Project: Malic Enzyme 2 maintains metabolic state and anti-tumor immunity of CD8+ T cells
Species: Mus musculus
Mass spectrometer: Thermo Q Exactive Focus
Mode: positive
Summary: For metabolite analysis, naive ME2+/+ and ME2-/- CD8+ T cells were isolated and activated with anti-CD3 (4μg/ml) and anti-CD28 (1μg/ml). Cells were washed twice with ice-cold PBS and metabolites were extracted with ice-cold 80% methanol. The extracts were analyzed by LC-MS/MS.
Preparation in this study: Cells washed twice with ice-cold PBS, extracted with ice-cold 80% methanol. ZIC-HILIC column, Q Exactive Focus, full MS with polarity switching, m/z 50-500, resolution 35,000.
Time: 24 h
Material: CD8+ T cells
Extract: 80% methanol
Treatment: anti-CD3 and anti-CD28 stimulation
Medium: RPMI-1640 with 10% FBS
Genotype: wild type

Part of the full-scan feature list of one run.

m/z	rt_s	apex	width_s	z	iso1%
104.107	9	2.5e6	12	-	-
104.107	47	2.4e6	8	-	-
104.107	81	2.5e6	5	-	-
104.107	99	2.5e6	9	-	-
104.107	129	3.0e6	26	-	-
144.982	131	3.3e6	19	-	-
104.107	133	2.7e6	6	-	-
149.023	145	2.8e7	4	1	7
413.266	145	2.5e7	5	1	25
803.543	145	8.1e6	5	1	56
429.240	145	5.1e6	5	1	25
663.454	145	4.6e6	7	1	48
531.408	145	2.8e6	5	1	38
391.284	146	9.0e7	5	1	27
460.415	146	4.6e6	5	1	33
425.377	146	4.5e6	8	1	35
798.587	146	3.8e6	5	1	59
104.107	146	3.1e6	9	-	-
449.337	146	2.5e6	5	1	29
149.023	147	2.6e7	5	1	10
279.159	148	4.6e6	9	1	18
228.196	150	1.7e7	5	1	15
338.342	150	1.4e7	6	1	24
171.101	150	2.4e6	6	1	10
485.290	151	1.3e8	6	1	32
502.316	151	8.6e7	6	1	32
507.271	151	3.2e7	5	1	32
226.180	151	1.7e7	5	1	14
543.343	151	1.6e7	6	1	28
244.191	151	1.0e7	5	1	15
523.245	151	9.1e6	5	1	33
209.153	151	8.4e6	5	1	14
337.201	151	8.3e6	6	1	19
986.598	151	6.9e6	5	1	63
173.132	151	4.8e6	5	1	13
530.347	151	4.6e6	8	1	42
191.143	151	4.4e6	5	1	15
133.101	151	4.3e6	6	1	12
198.185	151	4.2e6	5	1	14
208.169	151	3.7e6	5	1	11
189.112	151	3.5e6	6	1	8
376.259	153	5.1e7	5	1	23
393.286	153	2.8e7	5	1	22
352.321	153	3.0e6	6	1	24
336.326	155	2.5e6	8	1	21
444.332	157	3.1e6	6	1	31
415.211	158	9.8e7	6	1	27
432.238	158	4.3e7	6	1	25
437.193	158	1.4e7	6	1	25
119.086	158	6.3e6	4	1	12
281.138	158	4.7e6	6	1	17
453.167	158	4.5e6	6	1	29
846.442	158	3.9e6	5	1	56
135.080	158	3.0e6	5	1	12
460.269	158	2.9e6	6	1	32
488.358	159	6.5e6	5	1	29
119.086	160	6.2e6	7	1	12
272.258	160	3.4e6	5	1	17
532.384	162	1.0e7	5	1	31
250.178	162	3.0e6	7	1	14
228.196	162	2.6e7	6	1	15
576.410	163	1.3e7	5	1	33
620.437	165	1.6e7	5	1	35
316.321	166	7.1e6	5	1	21
355.063	166	3.7e6	16	1	22
664.463	167	1.4e7	5	1	40
130.159	169	2.8e6	6	1	9
288.290	170	2.0e7	5	1	18
708.489	170	1.0e7	14	1	44
144.982	170	3.8e6	8	-	-
130.159	172	2.7e6	18	-	-
752.515	172	8.1e6	12	1	43
796.542	173	6.4e6	9	1	43
335.106	177	2.4e7	6	1	18
228.196	177	1.7e7	16	-	-
160.043	177	1.3e7	6	1	7
176.071	177	1.2e7	7	1	11
357.088	177	8.1e6	6	1	16
840.568	177	4.4e6	8	1	45
104.107	177	3.5e6	15	-	-
464.283	179	3.8e6	4	1	23
473.327	180	2.8e6	5	2	52
356.352	181	8.2e6	4	1	28
358.368	181	6.2e6	5	1	27
659.481	181	2.6e6	4	-	-
274.274	182	2.3e8	5	1	18
782.569	182	1.7e8	5	1	48
302.305	182	1.2e8	5	1	19
808.585	182	1.0e8	5	1	50
806.569	182	5.6e7	5	1	52
288.290	182	4.3e7	5	1	17
330.337	182	3.9e7	4	1	19
780.554	182	3.5e7	5	1	48
832.585	182	2.8e7	5	1	59
858.601	182	2.8e7	5	1	52
834.601	182	2.3e7	5	1	51
754.538	182	1.9e7	5	1	36
830.569	182	1.6e7	5	1	59
316.321	182	1.6e7	4	1	17
756.554	182	1.4e7	5	1	49
309.127	182	1.4e7	7	1	16
856.585	182	9.4e6	5	1	62
794.606	182	9.1e6	5	1	50
768.590	182	8.7e6	5	1	47
804.553	182	7.6e6	5	1	65
854.569	182	6.7e6	5	1	58
768.555	182	6.7e6	5	1	40
346.332	182	5.4e6	4	1	16
89.843	182	4.9e6	4	-	-
792.590	182	4.4e6	5	1	60
886.632	182	4.4e6	5	1	49
712.528	182	4.0e6	5	1	61
794.570	182	4.0e6	5	1	56
882.601	182	4.0e6	4	1	47
87.064	182	3.8e6	5	-	-
778.538	182	3.0e6	5	1	43
818.606	182	3.0e6	5	1	39
89.619	182	2.7e6	5	-	-
766.574	182	2.5e6	5	1	39
766.539	182	2.5e6	5	1	40
758.570	182	3.4e7	5	1	46
732.554	182	2.3e7	5	1	44
730.538	182	9.4e6	5	1	44
318.300	182	9.4e6	6	1	17
760.586	182	8.9e6	6	1	57
704.523	182	5.0e6	5	1	45
706.539	182	4.3e6	5	1	44
426.358	184	3.4e6	7	1	30
701.559	184	3.0e6	5	1	55
400.342	185	1.2e7	6	1	25
438.298	185	3.9e6	5	1	26
543.343	185	3.3e6	12	-	-
482.324	186	1.3e7	5	1	26
226.180	186	6.1e6	5	1	16
244.191	186	3.5e6	5	-	-
266.173	186	3.3e6	6	1	17
524.371	187	3.8e7	5	1	29
290.269	187	1.5e7	9	1	17
546.354	187	4.7e6	5	1	28
496.340	188	4.7e7	5	1	26
522.355	188	1.5e7	5	1	28
246.243	188	1.3e7	7	1	14
454.293	188	4.8e6	5	1	20
518.322	188	4.3e6	5	1	25
544.338	188	3.3e6	5	1	29
262.238	189	2.9e6	5	1	14
382.441	190	1.0e7	5	1	27
332.331	191	7.8e6	5	1	26
437.193	191	4.5e6	13	1	25
473.264	192	8.3e6	16	1	29
304.300	192	4.9e7	5	1	23
258.279	198	2.6e6	9	1	19
532.124	198	2.5e6	6	1	27
230.248	201	6.3e6	7	1	15
335.106	210	3.3e6	6	1	18
338.342	211	2.5e6	10	1	23
309.127	214	3.9e6	6	1	15
304.300	216	3.5e6	5	1	21
808.585	283	5.6e6	15	-	-
809.588	285	2.8e6	15	-	-
806.569	285	2.5e6	12	1	51
810.601	286	3.0e6	16	1	53
782.569	289	1.1e7	14	1	51
758.570	300	3.1e6	15	1	47
104.107	310	2.4e6	77	1	6
202.180	353	2.7e6	50	1	13
304.300	367	2.5e6	27	-	-
712.068	444	3.0e6	221	-	-
714.065	445	3.2e6	223	-	-
715.064	455	1.0e7	237	-	-
709.073	473	5.0e6	237	-	-
524.371	474	5.0e7	5	1	29
522.356	475	2.0e7	5	1	28
713.067	475	1.3e7	237	-	-
717.061	475	5.6e6	236	-	-
510.356	475	2.8e6	4	1	23
520.340	475	2.6e6	5	1	27
496.340	476	8.9e7	4	1	27
711.070	476	1.1e7	235	-	-
482.324	476	5.7e6	5	1	24
482.360	477	4.4e6	5	1	28
494.324	477	3.1e6	5	1	25
202.180	491	3.7e6	9	1	12
140.002	503	3.4e6	7	-	-
114.066	505	3.6e6	5	1	3
140.002	512	5.6e6	9	-	-
140.002	516	5.9e6	4	-	-
140.002	519	6.5e6	6	-	-
532.124	539	3.0e6	12	1	25
181.029	542	4.4e6	48	-	-
140.002	552	8.8e6	37	-	-
174.160	552	4.0e6	20	1	10
72.081	556	2.8e6	17	-	-
140.002	557	7.8e6	6	-	-
181.028	558	4.9e6	8	-	-
158.013	559	3.7e6	56	-	-
188.176	560	4.4e6	42	-	-
353.117	561	4.1e6	13	1	16
118.086	564	2.9e6	10	-	-
181.028	565	7.8e6	17	1	6
